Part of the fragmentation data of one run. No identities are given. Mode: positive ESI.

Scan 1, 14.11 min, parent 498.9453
| m/z | rel. int. |
|---|---|
| 131.0196 | 51 |
| 157.0025 | 52 |
| 158.9783 | 999 |
| 159.0508 | 42 |
| 162.0335 | 60 |
| 166.0316 | 53 |
| 176.0859 | 85 |
| 209.1003 | 44 |
| 222.0288 | 84 |
| 223.1632 | 41 |
| 226.9709 | 668 |
| 227.1452 | 43 |
| 227.9758 | 76 |
| 244.0922 | 42 |
| 248.0136 | 227 |
| 249.0152 | 74 |
| 269.1678 | 61 |
| 276.0452 | 43 |
| 306.1284 | 53 |
| 371.2087 | 41 |
| 451.3057 | 49 |
| 457.3785 | 44 |

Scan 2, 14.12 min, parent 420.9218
| m/z | rel. int. |
|---|---|
| 147.0137 | 107 |
| 148.9454 | 63 |
| 158.9796 | 175 |
| 162.9663 | 46 |
| 165.0050 | 62 |
| 180.9730 | 64 |
| 216.9422 | 999 |
| 217.0963 | 49 |
| 218.1019 | 46 |
| 218.9390 | 123 |
| 226.9713 | 476 |
| 227.0438 | 48 |
| 227.9869 | 57 |
| 234.0315 | 49 |
| 249.0740 | 51 |
| 275.1461 | 74 |
| 294.0984 | 54 |
| 296.0350 | 50 |
| 419.1254 | 62 |
| 419.2721 | 95 |
| 419.3467 | 104 |
| 419.3878 | 65 |

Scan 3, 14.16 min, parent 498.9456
| m/z | rel. int. |
|---|---|
| 139.0883 | 30 |
| 158.0266 | 26 |
| 158.9783 | 999 |
| 159.9812 | 51 |
| 163.0154 | 47 |
| 222.0270 | 32 |
| 226.8637 | 29 |
| 226.9704 | 946 |
| 227.0414 | 44 |
| 248.0106 | 187 |
| 250.9886 | 32 |
| 253.1682 | 28 |
| 305.0128 | 25 |
| 362.9671 | 24 |
| 373.0889 | 26 |
| 425.8784 | 24 |
| 451.2964 | 51 |
| 452.3067 | 34 |
| 495.3568 | 24 |
| 495.8916 | 37 |
| 496.3279 | 29 |
| 497.4232 | 24 |

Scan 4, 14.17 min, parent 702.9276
| m/z | rel. int. |
|---|---|
| 158.9779 | 237 |
| 226.9714 | 999 |
| 227.9744 | 59 |
| 294.9642 | 49 |
| 362.9592 | 175 |
| 430.9505 | 70 |

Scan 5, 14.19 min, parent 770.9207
| m/z | rel. int. |
|---|---|
| 158.9773 | 190 |
| 226.9711 | 999 |
| 294.9668 | 73 |
| 362.9594 | 304 |
| 430.9518 | 146 |
| 498.9449 | 23 |
| 566.9404 | 23 |

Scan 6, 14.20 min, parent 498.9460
| m/z | rel. int. |
|---|---|
| 158.9776 | 999 |
| 216.9200 | 21 |
| 226.9719 | 955 |
| 227.9744 | 27 |
| 228.9705 | 33 |
| 248.0105 | 120 |
| 297.2627 | 20 |
| 362.9616 | 28 |
| 389.2138 | 22 |
| 433.0533 | 22 |
| 433.2811 | 41 |

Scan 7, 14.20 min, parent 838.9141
| m/z | rel. int. |
|---|---|
| 158.9773 | 65 |
| 226.9715 | 999 |
| 227.9769 | 22 |
| 294.9643 | 103 |
| 362.9600 | 432 |
| 363.9647 | 22 |
| 430.9521 | 350 |
| 498.9461 | 85 |
| 566.9331 | 31 |
| 634.9310 | 36 |

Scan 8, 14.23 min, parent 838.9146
| m/z | rel. int. |
|---|---|
| 158.9792 | 66 |
| 226.9716 | 999 |
| 227.9744 | 32 |
| 294.9669 | 115 |
| 362.9604 | 390 |
| 363.9576 | 20 |
| 430.9549 | 330 |
| 431.9525 | 35 |
| 498.9493 | 110 |
| 566.9396 | 44 |

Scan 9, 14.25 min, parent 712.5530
| m/z | rel. int. |
|---|---|
| 95.0941 | 64 |
| 120.9762 | 379 |
| 164.0226 | 999 |
| 226.9737 | 97 |
| 237.2385 | 52 |
| 239.2591 | 81 |
| 265.2789 | 64 |
| 413.2422 | 116 |
| 415.2600 | 72 |
| 433.2717 | 50 |
| 549.5374 | 834 |
| 550.5400 | 294 |
| 551.5511 | 98 |
| 571.5221 | 949 |
| 572.5233 | 360 |
| 573.5381 | 107 |
| 575.5569 | 310 |
| 669.5050 | 503 |
| 670.5060 | 181 |
| 671.5257 | 52 |
| 709.5146 | 132 |
| 712.5488 | 523 |

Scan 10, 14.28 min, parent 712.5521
| m/z | rel. int. |
|---|---|
| 109.1084 | 43 |
| 120.9764 | 589 |
| 164.0222 | 999 |
| 165.0232 | 70 |
| 182.0401 | 43 |
| 237.2368 | 68 |
| 280.2873 | 47 |
| 413.2432 | 54 |
| 415.2574 | 66 |
| 549.5357 | 726 |
| 550.5388 | 314 |
| 571.5187 | 662 |
| 572.5189 | 247 |
| 573.5188 | 79 |
| 575.5541 | 502 |
| 589.5256 | 60 |
| 669.5035 | 360 |
| 670.5046 | 164 |
| 671.5034 | 64 |
| 671.5290 | 59 |
| 709.5173 | 93 |
| 712.5541 | 511 |

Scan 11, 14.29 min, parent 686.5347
| m/z | rel. int. |
|---|---|
| 120.9743 | 68 |
| 121.1110 | 33 |
| 135.1289 | 42 |
| 149.1451 | 29 |
| 164.0236 | 160 |
| 219.2287 | 37 |
| 237.2466 | 53 |
| 239.2579 | 28 |
| 280.2896 | 56 |
| 311.2859 | 33 |
| 313.2993 | 44 |
| 387.2266 | 43 |
| 523.5214 | 131 |
| 524.5212 | 66 |
| 545.5035 | 88 |
| 546.5087 | 44 |
| 547.5238 | 47 |
| 549.5382 | 999 |
| 550.5428 | 35 |
| 643.4835 | 111 |
| 644.4894 | 52 |
| 686.5364 | 68 |

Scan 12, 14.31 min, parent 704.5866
| m/z | rel. int. |
|---|---|
| 111.1291 | 26 |
| 136.0724 | 32 |
| 164.0208 | 34 |
| 164.9357 | 36 |
| 221.2259 | 27 |
| 226.9662 | 50 |
| 239.2571 | 54 |
| 252.2688 | 26 |
| 313.3012 | 38 |
| 314.2999 | 34 |
| 357.1794 | 30 |
| 365.1124 | 29 |
| 462.0753 | 26 |
| 500.8618 | 29 |
| 539.9603 | 27 |
| 561.5273 | 30 |
| 563.5553 | 999 |
| 564.5596 | 383 |
| 565.5266 | 82 |
| 565.5634 | 127 |
| 566.5309 | 32 |
| 566.5729 | 35 |

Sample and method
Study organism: Colostethus panamansis
Mass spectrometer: maXis
Setting: dorsal skin
Medium: R2A broth
Extract: ethyl acetate
Study: 3D molecular cartography of the Panamanian rocket frog Colostethus panamansis (Dendrobatidae)
MassIVE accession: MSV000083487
